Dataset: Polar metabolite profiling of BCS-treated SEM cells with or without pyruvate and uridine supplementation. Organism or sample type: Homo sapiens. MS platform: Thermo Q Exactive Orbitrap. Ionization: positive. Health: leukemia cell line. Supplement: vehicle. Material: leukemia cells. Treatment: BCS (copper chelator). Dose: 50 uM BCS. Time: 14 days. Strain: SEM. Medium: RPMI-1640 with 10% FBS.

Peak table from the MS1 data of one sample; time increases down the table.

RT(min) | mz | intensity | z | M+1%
6.09 | 434.332 | 7.1e4 | - | -
6.09 | 188.128 | 6.6e4 | - | -
6.09 | 280.161 | 6.2e4 | - | -
6.09 | 150.112 | 5.4e4 | - | -
6.09 | 154.086 | 5.4e4 | - | -
6.09 | 133.086 | 5.3e4 | - | -
6.09 | 219.174 | 5.2e4 | - | -
6.09 | 410.163 | 5.2e4 | - | -
6.09 | 83.085 | 4.8e4 | - | -
6.09 | 782.952 | 4.7e4 | - | -
6.09 | 123.117 | 4.3e4 | - | -
6.11 | 139.113 | 1.7e5 | - | -
6.11 | 320.077 | 1.6e5 | - | -
6.11 | 352.319 | 1.1e5 | - | -
6.11 | 113.071 | 9.1e4 | - | -
6.11 | 274.273 | 7.3e4 | - | -
6.11 | 342.058 | 7.0e4 | - | -
6.11 | 123.040 | 6.7e4 | - | -
6.11 | 421.320 | 4.7e4 | - | -
6.11 | 87.044 | 4.4e4 | - | -
6.14 | 131.081 | 2.1e5 | - | -
6.14 | 155.054 | 1.3e5 | - | -
6.14 | 168.123 | 9.9e4 | - | -
6.14 | 323.143 | 7.9e4 | - | -
6.14 | 312.114 | 7.0e4 | - | -
6.14 | 177.058 | 5.4e4 | - | -
6.14 | 394.350 | 4.8e4 | - | -
6.14 | 462.360 | 4.3e4 | - | -
6.16 | 90.055 | 2.7e5 | - | -
6.16 | 192.050 | 2.7e5 | - | -
6.16 | 157.170 | 1.5e5 | - | -
6.16 | 185.164 | 8.0e4 | - | -
6.16 | 270.102 | 6.2e4 | - | -
6.16 | 294.081 | 5.9e4 | - | -
6.16 | 235.080 | 5.0e4 | - | -
6.16 | 216.195 | 4.2e4 | - | -
6.19 | 138.091 | 6.6e4 | - | -
6.19 | 611.178 | 5.0e4 | - | -
6.21 | 172.116 | 1.9e5 | - | -
6.21 | 248.149 | 8.9e4 | - | -
6.21 | 233.113 | 7.9e4 | - | -
6.21 | 300.063 | 7.5e4 | - | -
6.21 | 198.185 | 6.3e4 | - | -
6.21 | 338.087 | 5.2e4 | - | -
6.21 | 368.262 | 5.0e4 | - | -
6.21 | 198.112 | 4.2e4 | - | -
6.24 | 138.076 | 3.1e5 | - | -
6.24 | 221.091 | 2.2e5 | - | -
6.24 | 216.086 | 7.6e4 | - | -
6.24 | 145.072 | 5.4e4 | - | -
6.24 | 400.252 | 5.3e4 | - | -
6.24 | 396.965 | 5.1e4 | - | -
6.26 | 84.044 | 2.6e5 | - | -
6.26 | 343.293 | 5.3e4 | - | -
6.26 | 104.059 | 4.6e4 | - | -
6.29 | 203.081 | 1.2e5 | - | -
6.29 | 156.064 | 1.2e5 | - | -
6.29 | 239.086 | 6.9e4 | - | -
6.29 | 151.056 | 5.3e4 | - | -
6.29 | 258.169 | 4.5e4 | - | -
6.29 | 197.117 | 4.3e4 | - | -
6.29 | 416.000 | 4.2e4 | - | -
6.29 | 245.076 | 4.1e4 | - | -
6.31 | 125.071 | 1.3e5 | - | -
6.31 | 308.069 | 5.9e4 | - | -
6.31 | 164.091 | 5.5e4 | - | -
6.31 | 533.442 | 4.8e4 | - | -
6.31 | 270.115 | 4.6e4 | - | -
6.31 | 482.403 | 4.5e4 | - | -
6.31 | 759.213 | 4.2e4 | - | -
6.34 | 146.060 | 2.4e5 | - | -
6.34 | 144.080 | 1.4e5 | - | -
6.34 | 160.017 | 1.1e5 | - | -
6.34 | 143.072 | 5.4e4 | - | -
6.34 | 101.115 | 5.0e4 | - | -
6.34 | 820.911 | 4.9e4 | - | -
6.34 | 134.031 | 4.7e4 | - | -
6.34 | 230.174 | 4.4e4 | - | -
6.34 | 171.101 | 4.4e4 | - | -
6.36 | 143.081 | 2.5e5 | - | -
6.36 | 159.091 | 2.1e5 | - | -
6.36 | 157.071 | 2.0e5 | - | -
6.36 | 118.065 | 1.8e5 | - | -
6.36 | 72.044 | 1.7e5 | - | -
6.36 | 155.075 | 1.6e5 | - | -
6.36 | 132.080 | 1.3e5 | - | -
6.36 | 157.078 | 8.7e4 | - | -
6.36 | 170.060 | 7.0e4 | - | -
6.36 | 237.195 | 6.0e4 | - | -
6.36 | 103.955 | 5.1e4 | - | -
6.36 | 174.112 | 4.6e4 | - | -
6.36 | 206.094 | 4.6e4 | - | -
6.36 | 281.139 | 4.6e4 | - | -
6.36 | 212.149 | 4.3e4 | - | -
6.36 | 297.241 | 4.2e4 | - | -
6.36 | 168.065 | 4.1e4 | - | -
6.38 | 119.081 | 3.7e5 | - | -
6.38 | 151.058 | 6.9e4 | - | -
6.38 | 130.065 | 6.1e4 | - | -
6.38 | 91.039 | 5.7e4 | - | -
6.38 | 157.064 | 5.3e4 | - | -
6.38 | 111.059 | 4.9e4 | - | -
6.38 | 75.055 | 4.7e4 | - | -
6.38 | 202.144 | 4.3e4 | - | -
6.41 | 140.044 | 3.6e5 | - | -
6.41 | 137.045 | 3.5e5 | - | -
6.41 | 147.076 | 6.4e4 | - | -
6.41 | 227.079 | 5.9e4 | - | -
6.41 | 108.060 | 5.7e4 | - | -
6.41 | 360.116 | 5.5e4 | - | -
6.41 | 103.052 | 4.9e4 | - | -
6.41 | 179.106 | 4.6e4 | - | -
6.43 | 804.937 | 1.4e5 | 1 | 38
6.43 | 107.065 | 1.4e5 | - | -
6.43 | 150.064 | 7.0e4 | - | -
6.43 | 445.381 | 5.6e4 | - | -
6.43 | 400.241 | 5.1e4 | - | -
6.43 | 156.124 | 4.9e4 | - | -
6.43 | 297.133 | 4.7e4 | - | -
6.43 | 773.965 | 4.7e4 | - | -
6.43 | 227.127 | 4.3e4 | - | -
6.46 | 102.058 | 6.1e4 | - | -
6.46 | 177.112 | 4.6e4 | - | -
6.48 | 189.087 | 9.2e4 | - | -
6.48 | 172.067 | 5.0e4 | - | -
6.48 | 346.088 | 4.3e4 | - | -
6.48 | 174.148 | 4.3e4 | - | -
6.48 | 685.195 | 4.2e4 | - | -
6.51 | 222.097 | 2.0e5 | - | -
6.51 | 185.128 | 1.2e5 | - | -
6.53 | 184.108 | 2.3e5 | - | -
6.53 | 141.066 | 2.3e5 | - | -
6.53 | 178.086 | 5.4e4 | - | -
6.53 | 311.184 | 4.7e4 | - | -
6.53 | 272.185 | 4.2e4 | - | -
6.56 | 232.081 | 2.6e5 | - | -
6.56 | 159.076 | 1.9e5 | - | -
6.56 | 169.014 | 4.5e4 | - | -
6.58 | 118.122 | 1.8e5 | - | -
6.58 | 282.119 | 9.8e4 | - | -
6.58 | 772.963 | 9.8e4 | - | -
6.58 | 320.022 | 4.9e4 | - | -
6.58 | 328.010 | 4.8e4 | - | -
6.58 | 215.138 | 4.6e4 | - | -
6.61 | 178.122 | 4.6e5 | 1 | 10
6.61 | 214.071 | 3.3e5 | - | -
6.61 | 375.006 | 1.3e5 | - | -
6.61 | 170.117 | 1.0e5 | - | -
6.63 | 124.024 | 5.9e4 | - | -
6.63 | 196.060 | 4.6e4 | - | -
6.63 | 403.303 | 4.5e4 | - | -
6.63 | 166.107 | 4.1e4 | - | -
6.66 | 90.091 | 3.2e5 | - | -
6.66 | 408.969 | 1.6e5 | - | -
6.66 | 150.112 | 6.6e4 | - | -
6.66 | 219.056 | 4.4e4 | - | -
6.68 | 203.175 | 1.2e5 | - | -
6.68 | 388.985 | 9.5e4 | - | -
6.68 | 189.993 | 4.7e4 | - | -
6.71 | 212.102 | 1.7e5 | - | -
6.71 | 247.042 | 5.0e4 | - | -
6.74 | 146.045 | 8.5e4 | - | -
6.74 | 228.097 | 5.2e4 | - | -
6.76 | 359.011 | 2.3e5 | - | -
6.76 | 304.050 | 1.3e5 | - | -
6.76 | 204.134 | 1.1e5 | - | -
6.76 | 424.943 | 4.6e4 | - | -
6.76 | 202.017 | 4.4e4 | - | -
6.79 | 205.104 | 2.9e5 | - | -
6.79 | 173.165 | 1.8e5 | - | -
6.79 | 145.072 | 1.3e5 | - | -
6.79 | 133.072 | 9.9e4 | - | -
6.79 | 230.027 | 7.0e4 | - | -
6.79 | 190.012 | 4.2e4 | - | -
6.81 | 161.165 | 6.2e5 | 1 | 9
6.81 | 372.990 | 8.0e4 | - | -
6.81 | 261.120 | 4.2e4 | - | -
6.84 | 227.086 | 2.2e5 | - | -
6.84 | 345.085 | 1.8e5 | - | -
6.84 | 214.032 | 1.1e5 | - | -
6.84 | 159.149 | 8.3e4 | - | -
6.86 | 134.081 | 1.4e5 | - | -
6.89 | 148.097 | 2.9e5 | - | -
6.94 | 166.097 | 2.5e5 | - | -
6.94 | 130.086 | 1.7e5 | - | -
6.94 | 300.068 | 1.4e5 | - | -
6.94 | 124.024 | 1.2e5 | - | -
6.96 | 418.959 | 4.5e5 | - | -
6.96 | 165.087 | 3.6e5 | - | -
6.96 | 249.108 | 1.8e5 | - | -
6.96 | 440.941 | 9.9e4 | - | -
6.96 | 278.086 | 9.2e4 | - | -
6.96 | 416.001 | 5.4e4 | - | -
6.96 | 120.061 | 4.8e4 | - | -
6.99 | 214.143 | 3.6e5 | 1 | 14
6.99 | 202.118 | 1.6e5 | - | -
6.99 | 397.143 | 7.9e4 | - | -
6.99 | 120.069 | 5.1e4 | - | -
6.99 | 255.008 | 4.6e4 | - | -
7.02 | 374.985 | 5.5e4 | - | -
